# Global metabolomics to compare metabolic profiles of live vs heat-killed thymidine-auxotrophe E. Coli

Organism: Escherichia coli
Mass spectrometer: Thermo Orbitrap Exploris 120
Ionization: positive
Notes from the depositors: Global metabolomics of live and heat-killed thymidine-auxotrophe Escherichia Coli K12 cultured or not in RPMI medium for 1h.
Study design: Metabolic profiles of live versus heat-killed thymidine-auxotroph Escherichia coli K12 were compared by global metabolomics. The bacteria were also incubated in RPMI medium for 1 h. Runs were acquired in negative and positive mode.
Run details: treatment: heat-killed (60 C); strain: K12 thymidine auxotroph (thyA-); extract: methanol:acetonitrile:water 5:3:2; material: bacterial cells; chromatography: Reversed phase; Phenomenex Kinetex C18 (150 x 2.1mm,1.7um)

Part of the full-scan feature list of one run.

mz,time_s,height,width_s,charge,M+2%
102.128,39,2.4e5,1,-,-
818.299,39,2.4e5,1,-,-
329.015,39,2.4e5,1,-,-
194.118,39,2.1e5,1,-,-
824.641,39,1.9e5,1,3,-
324.059,39,1.6e5,1,-,-
384.536,39,1.3e5,1,3,-
268.104,39,1.1e5,1,-,-
210.112,39,9.4e4,1,-,-
152.057,39,8.1e4,1,-,-
315.686,39,7.9e4,1,-,-
818.968,39,7.8e4,1,-,-
825.625,39,7.3e4,1,3,-
350.996,39,7.3e4,1,-,-
831.969,39,7.3e4,1,3,-
576.302,39,6.3e4,1,-,-
174.039,39,5.5e4,1,-,-
90.109,39,4.1e4,1,-,-
248.032,39,3.8e4,1,-,-
331.057,39,3.7e4,1,-,-
443.743,39,3.4e4,1,-,-
597.678,40,3.6e4,1,-,-
110.020,40,9.0e5,3,-,-
98.984,40,6.5e5,3,-,-
150.128,40,4.8e4,4,-,-
251.889,41,3.8e4,4,-,-
153.139,41,9.0e4,3,-,-
280.097,41,3.4e4,38,-,-
149.940,42,8.1e4,5,-,-
203.975,42,3.3e4,4,-,-
172.956,42,5.4e5,5,1,35
131.930,42,9.0e4,5,-,-
132.102,42,3.7e4,5,-,-
229.907,42,1.1e5,4,-,-
218.984,42,6.8e4,5,-,-
81.521,43,6.0e5,4,-,-
141.959,43,4.8e5,3,-,-
291.907,43,7.6e4,5,-,-
195.968,43,7.6e4,5,-,-
329.159,43,4.1e4,65,-,-
231.904,43,3.8e4,5,-,-
193.930,43,2.1e5,7,-,-
234.957,43,1.6e5,6,-,-
108.023,43,3.6e4,7,-,-
111.021,43,8.2e5,2,-,-
112.018,43,3.9e5,5,-,-
211.941,43,1.1e5,6,-,-
236.957,43,7.9e4,7,-,-
177.958,43,4.5e4,6,-,-
224.948,43,9.1e4,7,-,-
68.994,43,8.4e4,5,-,-
151.035,43,7.2e4,62,-,-
96.515,43,4.4e4,9,-,-
252.944,43,4.3e4,6,-,-
134.039,43,3.5e4,7,-,-
90.507,44,2.6e5,6,-,-
102.536,44,5.0e4,13,-,-
139.988,44,4.0e4,12,-,-
248.032,44,3.5e4,4,-,-
102.034,44,5.5e5,5,-,-
128.951,44,1.7e5,5,-,-
125.986,44,1.6e5,5,-,-
168.983,44,1.2e5,8,-,-
105.520,44,1.0e5,8,-,-
210.009,44,5.3e4,6,-,-
181.996,44,5.1e4,6,-,-
126.987,44,3.6e4,8,-,-
141.114,44,6.2e5,7,-,-
182.029,44,1.8e5,8,1,-
178.991,44,9.4e4,65,-,-
145.990,44,6.6e4,6,-,-
110.519,44,3.4e4,4,-,-
70.013,44,1.9e5,5,-,-
127.979,44,1.1e5,7,-,-
103.019,44,4.7e4,7,-,-
169.006,44,3.8e4,6,-,-
83.536,45,7.5e4,56,-,-
74.096,45,4.4e4,4,-,-
111.969,45,3.9e4,35,-,-
100.011,45,1.2e5,68,-,-
165.983,45,4.4e4,32,-,-
106.520,45,3.4e4,7,-,-
182.985,45,8.6e5,25,1,26
81.521,45,7.7e5,3,-,-
141.959,45,7.2e5,10,-,-
159.969,45,3.6e5,9,-,-
158.003,45,2.1e5,7,-,-
186.993,45,1.3e5,12,-,-
186.981,45,8.9e4,61,-,-
168.013,45,7.9e4,14,-,-
142.967,45,6.0e4,12,-,-
173.977,45,4.8e4,13,-,-
102.034,46,5.1e5,4,-,-
68.994,46,1.0e5,2,-,-
181.996,46,7.3e4,2,-,-
108.518,46,6.2e4,31,-,-
139.963,46,4.9e4,58,-,-
155.975,46,4.6e4,48,-,-
186.009,46,4.5e4,10,-,-
143.959,46,3.7e4,38,-,-
97.515,46,3.0e5,7,-,-
214.004,46,1.1e5,15,-,-
112.520,46,4.5e4,5,-,-
154.990,46,4.0e5,11,1,-
90.009,46,1.7e5,13,-,-
143.997,46,8.1e4,62,1,-
143.040,46,5.7e4,51,-,-
190.988,47,2.4e5,14,-,-
77.999,47,1.6e5,7,-,-
170.982,47,1.0e5,14,-,-
94.546,47,3.7e4,6,-,-
184.986,47,2.3e5,1,-,-
169.977,47,1.4e5,23,-,-
128.951,47,1.9e5,16,-,-
144.982,47,7.1e4,25,-,-
101.012,47,3.6e4,7,-,-
99.531,48,2.8e5,9,-,-
210.060,48,4.7e4,11,-,-
90.507,48,2.8e5,14,-,-
91.505,48,1.0e5,21,-,-
109.522,48,4.3e4,12,-,-
100.014,49,8.5e4,25,-,-
181.996,49,6.9e4,4,-,-
184.986,49,2.2e5,7,-,-
101.509,49,7.9e4,60,-,-
161.970,49,3.9e4,54,-,-
213.185,50,4.1e4,63,-,-
100.510,50,5.1e5,39,-,-
68.993,50,7.3e4,1,-,-
146.961,50,5.9e4,27,-,-
131.974,51,1.7e5,11,-,-
303.884,51,3.9e4,55,-,-
112.520,51,3.7e4,2,-,-
101.012,52,3.5e4,3,-,-
91.028,52,1.0e5,30,-,-
68.994,52,7.7e4,1,-,-
158.003,52,2.4e5,6,-,-
159.969,53,3.3e5,1,-,-
153.998,53,3.6e4,14,-,-
99.531,53,2.7e5,3,-,-
101.011,53,3.4e4,4,-,-
159.969,54,3.3e5,2,-,-
224.988,54,4.8e4,60,-,-
185.154,54,3.5e4,26,-,-
79.018,54,3.5e5,18,-,-
158.003,54,2.5e5,3,-,-
70.013,54,2.6e5,11,-,-
120.536,55,4.3e4,17,-,-
111.020,55,8.4e5,2,-,-
184.986,56,2.0e5,6,-,-
90.009,56,1.8e5,32,-,-
176.972,56,2.3e5,8,-,-
68.993,56,8.5e4,2,-,-
196.045,56,4.0e4,12,-,-
102.034,56,4.6e5,3,-,-
159.969,56,3.5e5,2,-,-
141.959,57,6.8e5,7,-,-
158.003,57,2.4e5,3,-,-
68.994,57,1.2e5,1,-,-
181.996,57,6.8e4,16,-,-
101.012,57,3.4e4,4,-,-
81.521,57,7.5e5,7,-,-
70.013,57,2.8e5,4,-,-
99.531,57,2.6e5,5,-,-
154.990,57,3.5e5,3,-,-
276.897,57,4.7e4,52,-,-
102.034,58,4.8e5,1,-,-
112.520,58,3.7e4,3,-,-
176.972,58,2.5e5,3,-,-
158.003,59,2.5e5,2,-,-
194.118,59,3.6e4,6,-,-
115.075,59,3.5e4,6,-,-
119.528,60,5.5e4,33,-,-
232.980,60,3.8e4,7,-,-
68.993,60,9.9e4,4,-,-
112.520,60,3.3e4,3,-,-
141.114,60,5.5e5,6,-,-
159.969,60,3.2e5,2,-,-
118.528,61,2.1e5,41,-,-
112.528,61,4.0e4,31,-,-
81.521,61,8.0e5,5,-,-
154.990,61,3.7e5,4,-,-
99.531,61,2.7e5,6,-,-
98.014,61,9.5e4,41,-,-
77.999,61,2.0e5,18,-,-
184.985,61,1.8e5,1,-,-
97.515,61,3.3e5,17,-,-
158.003,62,2.5e5,7,-,-
141.959,62,6.8e5,6,-,-
113.964,62,6.3e5,34,1,-
82.537,62,6.1e5,30,-,-
119.536,62,1.6e5,67,-,-
125.986,62,1.5e5,53,-,-
131.974,62,1.8e5,14,-,-
184.985,63,1.7e5,1,-,-
159.969,63,3.2e5,5,-,-
176.972,63,2.8e5,5,-,-
88.023,63,7.2e4,47,-,-
102.034,63,5.4e5,6,-,-
282.910,63,3.9e4,49,-,-
